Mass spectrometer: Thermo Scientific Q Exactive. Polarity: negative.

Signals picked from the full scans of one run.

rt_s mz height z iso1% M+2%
276 187.051 1.2e5 - - -
277 241.039 6.7e4 - - -
277 202.929 4.4e4 - - -
282 149.044 3.7e4 - - -
283 80.965 6.1e4 - - -
285 136.041 6.4e4 - - -
289 109.041 1.6e5 - - -
291 158.046 2.4e5 - - -
297 184.062 8.1e4 - - -
297 371.102 8.0e4 - - -
298 335.126 1.7e5 1 16 -
298 305.115 5.0e4 - - -
300 283.084 4.7e4 - - -
311 140.923 4.4e4 - - -
314 343.499 3.8e4 - - -
314 342.500 3.6e4 - - -
317 600.491 6.6e4 - - -
319 173.004 1.3e5 - - -
319 141.030 4.5e4 - - -
320 927.676 4.1e4 - - -
320 357.482 3.8e4 - - -
323 759.501 4.0e4 - - -
324 567.000 3.7e4 - - -
326 918.509 4.1e4 - - -
330 173.004 1.3e5 - - -
330 704.501 4.1e4 - - -
332 728.007 3.7e4 - - -
333 819.674 3.8e4 - - -
333 643.662 3.6e4 - - -
335 639.668 5.2e4 - - -
338 301.108 6.7e4 - - -
339 943.347 4.9e4 - - -
342 694.336 4.6e4 - - -
343 371.102 7.0e4 - - -
346 335.126 1.5e5 1 20 -
346 804.003 6.6e4 - - -
346 502.320 4.8e4 - - -
351 838.342 3.8e4 - - -
352 768.668 6.4e4 - - -
352 919.509 5.1e4 - - -
352 982.010 4.1e4 - - -
352 623.331 4.0e4 - - -
352 945.511 3.7e4 - - -
354 756.505 6.8e4 - - -
354 839.506 5.0e4 - - -
354 499.324 4.3e4 - - -
354 604.332 4.0e4 - - -
356 372.304 7.3e4 - - -
356 572.991 5.8e4 - - -
356 440.483 4.3e4 - - -
356 464.487 4.2e4 - - -
358 521.984 3.7e4 - - -
359 607.661 4.0e4 - - -
359 644.327 3.6e4 - - -
361 367.244 4.1e4 - - -
362 981.345 5.7e4 - - -
362 467.982 5.2e4 - - -
362 639.002 5.0e4 - - -
362 357.482 4.7e4 - - -
362 821.005 4.7e4 - - -
362 819.007 3.6e4 - - -
365 675.669 8.2e4 - - -
365 430.317 7.1e4 - - -
365 499.989 5.4e4 - - -
365 820.339 5.4e4 - - -
365 755.507 5.2e4 - - -
365 758.502 5.2e4 - - -
365 732.666 4.3e4 - - -
365 494.484 4.2e4 - - -
367 892.008 4.0e4 - - -
367 627.991 3.9e4 - - -
368 118.030 4.7e4 - - -
369 365.247 7.8e4 - - -
369 589.992 5.4e4 - - -
369 876.005 5.4e4 - - -
369 693.003 4.3e4 - - -
371 916.512 5.1e4 2 61 -
371 836.343 3.9e4 - - -
372 392.985 4.8e4 - - -
374 703.502 6.9e4 1 71 -
374 248.080 6.2e4 - - -
374 702.503 5.8e4 - - -
374 205.040 5.5e4 - - -
374 945.511 5.1e4 - - -
374 624.662 5.1e4 - - -
374 676.002 4.8e4 - - -
374 728.673 4.7e4 - - -
374 890.012 4.4e4 - - -
375 570.994 1.4e5 - - -
375 948.006 6.7e4 - - -
375 227.087 6.6e4 - - -
375 764.008 6.4e4 - - -
375 693.670 6.1e4 - - -
375 207.044 6.0e4 - - -
375 919.508 5.8e4 - - -
375 835.509 5.7e4 - - -
375 925.013 5.7e4 - - -
375 891.508 5.0e4 - - -
375 732.998 4.0e4 - - -
377 818.342 5.7e4 - - -
378 106.041 2.8e5 - - -
378 838.340 5.9e4 - - -
378 440.482 5.1e4 - - -
378 819.008 4.5e4 - - -
378 326.188 4.4e4 - - -
381 108.046 1.5e5 - - -
381 161.047 6.7e4 - - -
381 139.059 5.0e4 - - -
381 231.953 4.5e4 - - -
381 395.275 4.4e4 - - -
381 323.012 4.4e4 - - -
382 168.136 9.4e4 - - -
382 121.053 5.0e4 - - -
382 754.508 4.0e4 - - -
384 891.010 6.3e4 - - -
384 978.016 4.9e4 - - -
384 674.337 4.7e4 - - -
384 532.994 4.1e4 - - -
385 205.047 1.5e5 - - -
385 168.137 8.3e4 - - -
385 141.030 7.3e4 - - -
385 70.965 7.1e4 - - -
385 143.028 7.1e4 - - -
385 677.999 6.9e4 - - -
387 620.003 6.1e4 - - -
387 732.666 5.3e4 - - -
387 784.670 4.7e4 - - -
387 254.971 4.6e4 - - -
387 904.759 4.2e4 - - -
387 798.677 3.8e4 - - -
387 759.501 3.8e4 - - -
388 183.061 2.7e5 - - -
388 390.988 6.6e4 - - -
388 218.934 5.9e4 - - -
388 585.998 5.8e4 - - -
389 393.279 1.2e5 - - -
389 193.893 4.8e4 - - -
391 98.949 4.7e4 - - -
392 118.041 3.0e5 - - -
392 154.062 1.2e5 - - -
392 355.485 6.0e4 - - -
392 173.072 5.6e4 - - -
392 89.942 4.5e4 - - -
394 215.071 1.0e5 - - -
394 593.501 5.8e4 - - -
394 534.325 5.7e4 - - -
395 137.083 1.2e5 - - -
395 696.999 6.2e4 - - -
395 89.043 5.8e4 - - -
395 179.094 5.1e4 - - -
395 763.341 5.0e4 - - -
395 249.977 3.9e4 - - -
397 165.078 2.7e5 - - -
397 74.024 1.2e5 - - -
397 221.042 8.8e4 - - -
397 219.141 6.1e4 - - -
398 293.176 1.3e5 - - -
398 929.007 5.1e4 - - -
398 103.040 4.9e4 - - -
398 392.984 4.4e4 - - -
399 140.923 8.6e4 - - -
399 70.927 8.5e4 - - -
399 142.919 8.0e4 - - -
399 424.992 5.5e4 - - -
401 608.325 6.1e4 - - -
401 704.500 5.5e4 - - -
401 180.947 5.2e4 - - -
402 251.115 5.0e4 - - -
404 410.652 1.7e5 - - -
404 412.982 1.4e5 - - -
404 893.006 7.1e4 - - -
404 567.000 5.6e4 - - -
404 929.763 4.3e4 - - -
405 786.335 1.2e5 - - -
405 500.655 6.6e4 - - -
405 703.502 6.1e4 - - -
405 919.509 4.7e4 - - -
405 785.336 4.3e4 - - -
405 134.895 4.3e4 - - -
407 658.667 1.4e5 - - -
407 495.663 7.6e4 - - -
407 820.339 6.1e4 - - -
408 71.014 4.4e4 - - -
409 930.761 9.7e4 - - -
409 927.010 9.0e4 - - -
409 892.008 6.7e4 - - -
409 243.028 6.5e4 - - -
409 747.671 5.2e4 - - -
411 606.329 1.5e5 - - -
411 766.005 1.5e5 - - -
412 445.322 3.3e5 - - -
412 623.331 1.0e5 - - -
412 391.653 8.9e4 - - -
412 890.510 7.7e4 - - -
412 947.009 7.5e4 - - -
412 179.035 5.5e4 - - -
412 924.347 5.0e4 - - -
414 554.657 1.5e5 - - -
414 837.507 1.5e5 - - -
414 534.991 7.5e4 - - -
